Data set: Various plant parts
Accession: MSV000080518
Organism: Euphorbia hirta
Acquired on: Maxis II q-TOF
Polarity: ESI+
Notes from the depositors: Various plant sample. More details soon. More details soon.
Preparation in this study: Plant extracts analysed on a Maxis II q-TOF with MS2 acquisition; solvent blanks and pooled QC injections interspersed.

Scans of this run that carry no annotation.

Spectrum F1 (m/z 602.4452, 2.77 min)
87.0784 (5); 103.0749 (65); 117.0890 (8); 121.1009 (4); 129.1200 (8); 143.0861 (7); 151.0967 (3); 159.1043 (5); 161.1160 (100); 175.1345 (12); 185.1430 (3); 200.1358 (4); 219.1558 (28); 229.1378 (4); 233.1817 (3); 265.1462 (3); 265.1898 (4); 266.1928 (3); 277.1992 (10); 283.2085 (5); 291.2189 (7); 293.1696 (4); 387.2212 (7); 393.2815 (4); 567.2245 (3); 585.4152 (22); 586.4061 (4); 602.4458 (46)

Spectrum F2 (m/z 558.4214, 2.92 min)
77.0595 (3); 95.0533 (4); 95.9995 (3); 99.0793 (6); 101.0924 (4); 105.0723 (4); 115.0747 (23); 117.0907 (100); 135.0784 (3); 157.1255 (3); 160.1397 (3); 163.0432 (3); 175.1333 (89); 175.1624 (4); 176.1334 (7); 232.1629 (3); 233.1738 (56); 234.1739 (6); 251.1827 (4); 291.2162 (22); 309.2161 (4); 349.2547 (6); 367.2607 (4); 508.3502 (3); 541.3914 (77); 541.4807 (9); 542.3987 (13); 558.4149 (75)

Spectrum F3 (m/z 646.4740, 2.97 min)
85.0645 (3); 89.0607 (52); 90.0828 (3); 103.0737 (7); 117.0920 (6); 145.0774 (4); 147.1008 (100); 148.1024 (7); 159.1499 (3); 175.1335 (7); 187.1171 (4); 205.1411 (48); 233.1702 (4); 248.2333 (2); 253.1622 (3); 263.1818 (9); 309.2229 (5); 321.2262 (3); 333.2063 (9); 335.2191 (21); 336.2254 (4); 367.2603 (3); 379.2714 (5); 425.3131 (4); 495.3415 (3); 629.4404 (19); 630.4616 (3); 646.4733 (45)

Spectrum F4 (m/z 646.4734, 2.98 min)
86.8635 (3); 87.0433 (3); 88.9003 (4); 88.9584 (3); 89.0594 (81); 103.0759 (4); 105.0358 (4); 106.0344 (3); 117.0882 (7); 131.1020 (2); 147.1027 (100); 175.1305 (15); 205.1430 (55); 205.1747 (4); 206.9052 (3); 233.1759 (3); 234.1361 (3); 263.1859 (16); 321.2203 (12); 333.1957 (3); 335.2164 (20); 335.2643 (4); 336.2276 (3); 379.2684 (3); 437.3113 (3); 629.4481 (20); 630.4376 (3); 646.4758 (61)

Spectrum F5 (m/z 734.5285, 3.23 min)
89.0610 (51); 101.0924 (4); 107.0705 (3); 131.0671 (8); 133.0833 (24); 135.9832 (3); 147.1020 (4); 155.0193 (4); 159.0322 (5); 175.1281 (11); 177.1119 (100); 178.1152 (11); 193.1452 (5); 195.1224 (6); 233.1767 (8); 235.0950 (4); 235.1521 (62); 236.1536 (9); 239.0218 (3); 293.1959 (23); 351.2260 (5); 351.2453 (5); 352.2397 (5); 409.2838 (4); 551.6853 (3); 717.5037 (24); 718.4976 (5); 734.5230 (74)

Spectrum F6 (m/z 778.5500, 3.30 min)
89.0614 (43); 90.0584 (6); 117.0888 (9); 131.0689 (12); 133.0869 (100); 171.9751 (4); 175.1334 (4); 177.0565 (5); 177.1107 (32); 178.1161 (5); 193.1365 (5); 221.1382 (57); 222.1437 (11); 233.1676 (6); 279.1798 (58); 297.1860 (4); 309.2488 (5); 319.1819 (5); 337.2200 (26); 338.2201 (5); 365.2063 (4); 395.2808 (5); 441.3235 (5); 453.3179 (6); 617.2296 (4); 744.4075 (5); 761.5421 (6); 778.5554 (71)

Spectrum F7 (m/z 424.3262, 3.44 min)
97.0288 (3); 99.0790 (22); 101.0957 (6); 102.0923 (3); 115.0769 (13); 117.0890 (8); 121.1010 (3); 145.0497 (5); 157.1227 (100); 158.1266 (10); 161.0921 (3); 175.1358 (7); 177.1678 (7); 214.1836 (5); 215.1665 (31); 216.1693 (3); 221.1386 (3); 233.1728 (6); 251.1919 (4); 291.2134 (4); 299.2701 (4); 353.2099 (3); 388.2777 (4); 405.2729 (4); 407.3013 (90); 407.3770 (4); 408.2969 (12); 424.3232 (14)

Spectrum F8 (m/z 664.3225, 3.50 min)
81.0694 (19); 84.0470 (3); 87.0180 (3); 130.0270 (4); 170.0567 (48); 171.0666 (2); 208.0728 (9); 250.1183 (100); 251.1204 (7)

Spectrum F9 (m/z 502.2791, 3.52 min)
79.1113 (3); 81.0676 (5); 87.0526 (3); 88.0755 (87); 90.9796 (4); 107.0839 (5); 119.0841 (75); 128.9035 (3); 133.0804 (3); 135.0848 (14); 136.0808 (4); 147.0775 (5); 173.0800 (3); 175.0575 (3); 178.1695 (3); 195.0977 (3); 277.2122 (3); 281.1299 (10); 292.2009 (3); 300.2788 (3); 307.1504 (3); 415.2129 (100); 416.2155 (23); 467.2477 (3); 467.2947 (3); 484.2218 (3); 485.2184 (13); 502.2751 (95)

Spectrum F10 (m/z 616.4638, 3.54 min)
101.0964 (3); 115.0723 (4); 117.0897 (100); 123.0821 (4); 135.0991 (3); 136.1084 (4); 175.1316 (72); 175.1756 (3); 176.2158 (3); 192.0964 (3); 233.1741 (30); 234.1784 (6); 291.2134 (15); 292.2211 (5); 309.2219 (5); 349.2502 (10); 367.2493 (4); 391.2717 (4); 407.3048 (4); 425.3062 (3); 484.3503 (3); 541.3910 (4); 542.9885 (4); 599.4391 (31); 599.5007 (3); 600.4355 (22); 613.4083 (3); 616.4606 (52)

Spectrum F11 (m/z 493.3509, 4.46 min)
87.0415 (11); 89.0602 (54); 131.0731 (19); 133.0886 (100); 175.0916 (10); 175.1328 (29); 177.1131 (84); 178.1153 (9); 186.1207 (10); 206.1330 (74); 215.1451 (44); 221.1372 (13); 231.2318 (7); 233.1714 (29); 235.1520 (24); 251.1832 (13); 265.1675 (24); 309.1954 (9); 353.2196 (38); 371.2283 (8); 411.2576 (67); 412.2717 (10); 441.2603 (11); 459.2758 (82); 459.3536 (9); 476.3119 (8); 477.2780 (16); 484.8440 (27)

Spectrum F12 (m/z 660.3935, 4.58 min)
149.1310 (6); 159.1156 (3); 195.1393 (2); 269.1740 (69); 270.1815 (10); 381.0947 (2); 463.3037 (100); 464.3071 (14); 481.3103 (6)
